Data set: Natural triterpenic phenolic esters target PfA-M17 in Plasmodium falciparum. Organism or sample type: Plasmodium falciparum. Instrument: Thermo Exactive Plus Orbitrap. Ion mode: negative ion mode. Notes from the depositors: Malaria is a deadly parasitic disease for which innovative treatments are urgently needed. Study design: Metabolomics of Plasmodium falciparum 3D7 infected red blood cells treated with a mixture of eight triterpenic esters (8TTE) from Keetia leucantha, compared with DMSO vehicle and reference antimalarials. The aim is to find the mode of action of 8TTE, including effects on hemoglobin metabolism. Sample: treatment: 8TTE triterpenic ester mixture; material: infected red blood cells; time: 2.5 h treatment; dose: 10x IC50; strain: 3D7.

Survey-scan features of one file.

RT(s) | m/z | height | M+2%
1203 | 407.327 | 5.2e5 | -
1203 | 437.265 | 5.1e5 | -
1203 | 354.264 | 2.9e6 | -
1203 | 403.236 | 2.2e6 | 36
1203 | 252.160 | 1.7e6 | -
1203 | 288.217 | 1.6e6 | -
1203 | 492.380 | 7.3e5 | -
1204 | 409.306 | 4.6e6 | -
1204 | 378.264 | 1.3e6 | -
1204 | 358.270 | 1.3e6 | -
1204 | 371.246 | 1.1e6 | 35
1204 | 326.248 | 5.7e5 | -
1204 | 304.168 | 2.2e6 | 34
1204 | 423.286 | 1.4e6 | -
1204 | 345.239 | 1.3e6 | -
1204 | 407.254 | 8.0e5 | -
1204 | 351.205 | 5.8e5 | -
1204 | 414.313 | 5.8e5 | -
1204 | 253.192 | 5.8e5 | -
1204 | 437.374 | 5.6e5 | -
1204 | 430.280 | 5.2e5 | -
1205 | 526.385 | 1.1e6 | -
1205 | 495.343 | 7.7e5 | -
1205 | 389.265 | 6.7e5 | -
1206 | 335.270 | 2.2e6 | -
1206 | 344.199 | 9.2e5 | -
1206 | 302.233 | 2.6e6 | -
1206 | 465.369 | 1.8e6 | -
1206 | 264.196 | 1.7e6 | -
1206 | 451.353 | 1.0e6 | -
1206 | 493.327 | 7.6e5 | -
1206 | 386.291 | 7.1e5 | -
1207 | 358.259 | 3.3e6 | -
1207 | 479.384 | 2.0e6 | -
1207 | 372.286 | 1.4e6 | -
1207 | 554.525 | 1.4e6 | -
1207 | 386.302 | 8.0e5 | -
1207 | 584.463 | 7.2e5 | -
1207 | 350.280 | 6.2e5 | -
1207 | 455.421 | 5.7e5 | -
1207 | 439.272 | 5.5e5 | -
1207 | 526.458 | 5.2e5 | -
1208 | 640.489 | 1.1e6 | -
1208 | 569.452 | 5.5e5 | -
1208 | 413.337 | 1.0e6 | -
1208 | 650.510 | 7.0e5 | -
1209 | 361.270 | 3.2e6 | -
1209 | 365.280 | 2.8e6 | -
1209 | 706.536 | 1.6e6 | -
1209 | 347.233 | 1.5e6 | -
1209 | 461.301 | 1.2e6 | -
1209 | 446.273 | 9.8e5 | -
1209 | 625.479 | 9.7e5 | -
1209 | 339.301 | 8.3e5 | -
1209 | 592.432 | 6.2e5 | -
1209 | 694.536 | 5.8e5 | -
1209 | 401.257 | 3.0e6 | 32
1209 | 692.520 | 9.1e5 | -
1209 | 430.327 | 8.5e5 | -
1210 | 292.191 | 3.8e6 | -
1210 | 320.199 | 2.0e6 | 34
1211 | 447.335 | 1.5e6 | 27
1211 | 373.262 | 1.2e6 | 37
1211 | 389.239 | 9.6e5 | -
1211 | 349.226 | 5.5e5 | -
1211 | 411.358 | 3.1e6 | -
1211 | 338.270 | 1.5e6 | -
1211 | 623.463 | 1.4e6 | -
1211 | 313.213 | 1.4e6 | -
1211 | 465.296 | 1.3e6 | -
1211 | 391.273 | 1.2e6 | -
1211 | 471.379 | 1.2e6 | -
1211 | 346.239 | 1.2e6 | -
1211 | 373.233 | 1.1e6 | -
1211 | 460.330 | 7.5e5 | -
1212 | 453.296 | 1.8e6 | -
1212 | 378.264 | 1.5e6 | -
1212 | 355.296 | 8.6e5 | -
1212 | 654.541 | 8.6e5 | -
1212 | 391.260 | 7.9e5 | -
1212 | 567.437 | 7.8e5 | -
1212 | 433.344 | 7.8e5 | -
1212 | 251.176 | 6.7e5 | -
1212 | 312.181 | 6.4e5 | -
1212 | 400.233 | 5.6e5 | -
1212 | 447.286 | 5.2e5 | -
1212 | 371.290 | 4.8e6 | -
1212 | 370.259 | 2.6e6 | -
1212 | 509.358 | 1.9e6 | -
1212 | 328.248 | 1.3e6 | -
1212 | 448.306 | 1.2e6 | -
1212 | 484.375 | 1.2e6 | -
1212 | 562.421 | 1.1e6 | -
1212 | 367.212 | 8.2e5 | -
1212 | 429.369 | 5.6e5 | -
1212 | 341.225 | 5.5e5 | -
1212 | 311.270 | 5.5e5 | -
1213 | 405.275 | 1.7e6 | -
1213 | 482.359 | 8.7e5 | -
1213 | 323.270 | 7.9e5 | -
1213 | 302.233 | 2.2e6 | -
1213 | 288.217 | 2.1e6 | -
1213 | 330.264 | 8.3e5 | -
1213 | 355.321 | 6.8e5 | -
1213 | 464.301 | 5.7e5 | -
1214 | 270.207 | 4.5e6 | -
1214 | 380.243 | 2.0e6 | -
1214 | 455.312 | 1.4e6 | -
1214 | 326.245 | 1.0e6 | -
1214 | 398.290 | 9.0e5 | -
1214 | 469.436 | 7.1e5 | -
1214 | 553.421 | 5.9e5 | -
1214 | 457.327 | 5.8e5 | -
1215 | 398.254 | 4.3e6 | -
1215 | 429.296 | 4.0e6 | 21
1215 | 465.369 | 3.3e6 | -
1215 | 405.252 | 2.2e6 | 32
1215 | 412.270 | 2.1e6 | -
1215 | 416.264 | 1.7e6 | -
1215 | 277.228 | 7.7e5 | -
1215 | 515.332 | 7.1e5 | -
1215 | 491.288 | 6.5e5 | -
1215 | 596.427 | 6.4e5 | -
1215 | 497.395 | 6.0e5 | -
1215 | 334.286 | 5.6e5 | -
1215 | 346.223 | 5.6e5 | -
1215 | 408.275 | 2.9e6 | -
1215 | 537.426 | 9.6e5 | -
1215 | 497.322 | 7.1e5 | -
1215 | 549.426 | 5.6e5 | -
1215 | 551.442 | 5.4e5 | -
1216 | 401.301 | 2.6e6 | -
1216 | 533.431 | 2.0e6 | -
1216 | 361.249 | 1.4e6 | -
1216 | 310.238 | 1.3e6 | -
1216 | 252.160 | 9.5e5 | -
1216 | 493.364 | 8.9e5 | -
1216 | 447.322 | 6.7e5 | -
1216 | 354.264 | 4.2e6 | -
1216 | 309.254 | 3.8e6 | -
1216 | 350.233 | 3.8e6 | -
1216 | 302.188 | 3.6e6 | 34
1216 | 371.254 | 2.7e6 | -
1216 | 473.278 | 1.8e6 | 30
1216 | 437.301 | 1.6e6 | -
1216 | 349.249 | 1.6e6 | -
1216 | 279.232 | 6.6e5 | -
1216 | 511.410 | 5.8e5 | -
1216 | 362.253 | 5.7e5 | -
1216 | 444.307 | 5.5e5 | -
1217 | 335.233 | 5.0e6 | -
1217 | 345.231 | 3.1e6 | 33
1217 | 337.207 | 8.7e5 | -
1217 | 347.210 | 6.4e5 | -
1217 | 360.253 | 5.7e5 | -
1217 | 377.257 | 5.2e5 | -
1217 | 469.327 | 1.6e6 | -
1217 | 439.272 | 1.1e6 | 33
1218 | 463.317 | 3.7e6 | -
1218 | 387.286 | 1.9e6 | -
1218 | 296.222 | 1.6e6 | -
1218 | 401.265 | 7.7e5 | -
1218 | 353.317 | 1.1e6 | -
1218 | 580.432 | 7.2e5 | -
1219 | 619.435 | 3.1e6 | -
1219 | 334.238 | 1.4e6 | -
1220 | 434.290 | 6.3e5 | -
1220 | 435.285 | 2.2e6 | -
1220 | 263.165 | 1.9e6 | -
1220 | 329.244 | 1.3e6 | -
1220 | 568.541 | 9.7e5 | -
1220 | 410.302 | 8.2e5 | -
1220 | 443.384 | 7.8e5 | -
1221 | 433.246 | 1.1e6 | -
1222 | 411.358 | 1.6e6 | -
1222 | 385.306 | 1.5e6 | -
1222 | 331.260 | 7.3e5 | -
1222 | 297.254 | 4.5e6 | -
1222 | 333.231 | 3.8e6 | -
1222 | 466.364 | 1.4e6 | -
1222 | 335.228 | 1.2e6 | -
1223 | 262.181 | 3.7e6 | -
1223 | 340.212 | 2.1e6 | -
1223 | 461.301 | 1.6e6 | -
1223 | 479.312 | 9.3e5 | -
1223 | 368.199 | 6.9e5 | -
1223 | 407.279 | 6.8e5 | -
1224 | 332.223 | 4.7e6 | -
1224 | 375.241 | 1.8e6 | 28
1224 | 465.296 | 1.5e6 | 27
1224 | 288.217 | 9.0e5 | -
1224 | 568.468 | 8.5e5 | -
1224 | 279.243 | 8.4e5 | -
1224 | 624.494 | 9.6e5 | -
1224 | 297.152 | 8.0e5 | -
1224 | 553.421 | 7.4e5 | -
1225 | 437.337 | 2.5e6 | -
1225 | 481.400 | 2.2e6 | -
1225 | 308.222 | 1.4e6 | -
1225 | 610.478 | 1.1e6 | -
